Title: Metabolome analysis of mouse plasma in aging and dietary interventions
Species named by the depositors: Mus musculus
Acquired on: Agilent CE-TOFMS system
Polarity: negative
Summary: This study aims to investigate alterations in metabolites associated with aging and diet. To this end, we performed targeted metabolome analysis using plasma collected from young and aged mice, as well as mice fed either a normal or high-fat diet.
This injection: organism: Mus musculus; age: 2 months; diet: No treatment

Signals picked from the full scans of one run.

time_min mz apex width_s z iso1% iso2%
11.40 118.223 1.9e3 5 - - -
11.40 118.337 1.9e3 9 - - -
11.40 61.709 1.5e3 9 - - -
11.41 120.472 3.9e3 7 - - -
11.42 92.218 4.1e3 4 - - -
11.42 92.313 3.3e3 4 - - -
11.42 61.490 1.7e3 5 - - -
11.42 73.028 1.4e3 7 - - -
11.43 123.989 1.7e3 7 - - -
11.45 61.833 1.4e3 5 - - -
11.47 60.437 4.4e3 7 - - -
11.47 121.823 1.4e3 5 - - -
11.49 106.024 1.9e3 11 - - -
11.49 123.992 1.7e3 17 - - -
11.49 118.970 1.6e3 7 - - -
11.50 58.887 4.2e3 5 - - -
11.51 118.881 1.5e3 4 - - -
11.52 294.981 2.3e3 22 - - -
11.53 118.046 1.8e3 7 - - -
11.53 344.976 1.5e3 23 - - -
11.53 61.910 1.4e3 9 - - -
11.55 60.853 2.7e3 7 - - -
11.55 92.727 1.4e3 5 - - -
11.56 58.838 4.1e3 5 - - -
11.57 194.983 2.8e3 7 - - -
11.57 120.906 2.4e3 9 - - -
11.57 118.172 1.9e3 5 - - -
11.57 61.563 1.7e3 5 - - -
11.59 60.147 7.2e3 6 - - -
11.59 92.224 4.3e3 13 - - -
11.59 58.766 4.2e3 9 - - -
11.59 60.871 2.9e3 10 - - -
11.59 118.501 2.0e3 5 - - -
11.59 121.393 1.9e3 5 - - -
11.59 92.609 1.6e3 5 - - -
11.62 121.239 2.2e3 5 - - -
11.62 118.862 1.6e3 5 - - -
11.63 124.035 2.0e3 7 - - -
11.63 118.216 1.9e3 7 - - -
11.65 61.180 2.8e3 3 - - -
11.65 92.559 1.7e3 9 - - -
11.67 58.784 4.3e3 6 - - -
11.67 58.971 4.1e3 3 - - -
11.67 682.025 2.7e3 13 - - -
11.67 121.444 1.8e3 5 - - -
11.67 106.021 1.6e3 6 - - -
11.68 72.996 1.6e3 26 - - -
11.68 73.030 1.3e3 34 - - -
11.69 60.699 3.2e3 6 - - -
11.69 61.162 3.1e3 5 - - -
11.69 118.159 1.9e3 6 - - -
11.69 118.488 1.8e3 5 - - -
11.70 121.335 2.0e3 6 - - -
11.71 63.005 1.7e3 5 - - -
11.71 61.810 1.6e3 5 - - -
11.71 91.037 1.6e3 6 - - -
11.72 62.144 1.4e3 4 - - -
11.73 61.682 1.8e3 7 - - -
11.73 394.977 1.5e3 214 - - -
11.73 121.958 1.3e3 5 - - -
11.75 682.027 3.4e3 8 - - -
11.75 120.714 3.0e3 5 - - -
11.75 62.027 2.8e3 29 - - -
11.75 683.009 1.4e3 17 - - -
11.76 60.184 6.7e3 9 - - -
11.76 682.016 3.7e3 15 - - -
11.77 60.202 6.2e3 5 - - -
11.77 58.918 4.2e3 5 - - -
11.77 61.385 2.3e3 7 - - -
11.77 118.570 1.6e3 7 - - -
11.78 92.246 4.1e3 6 - - -
11.78 60.618 3.5e3 8 - - -
11.78 60.785 3.0e3 9 - - -
11.78 77.022 1.6e3 28 - - -
11.79 121.175 2.3e3 5 - - -
11.79 118.235 2.0e3 9 - - -
11.80 58.941 4.7e3 7 - - -
11.80 106.024 1.9e3 21 - - -
11.80 61.773 1.6e3 9 - - -
11.80 118.742 1.5e3 5 - - -
11.81 121.393 1.9e3 7 - - -
11.82 179.035 7.1e3 3 - - -
11.82 92.257 3.8e3 7 - - -
11.82 118.122 2.0e3 15 - - -
11.82 94.990 2.0e3 9 - - -
11.82 123.993 1.6e3 5 - - -
11.82 118.970 1.5e3 5 - - -
11.83 92.223 4.2e3 6 - - -
11.83 61.458 1.9e3 5 - - -
11.85 58.686 4.0e3 4 - - -
11.85 120.561 3.6e3 14 - - -
11.85 92.291 3.4e3 7 - - -
11.85 92.313 3.2e3 9 - - -
11.85 92.514 1.9e3 5 - - -
11.85 394.977 1.5e3 214 - - -
11.86 121.579 1.7e3 9 - - -
11.87 194.988 3.1e3 15 - - -
11.87 118.927 1.6e3 7 - - -
11.87 118.856 1.5e3 6 - - -
11.88 120.172 7.0e3 6 - - -
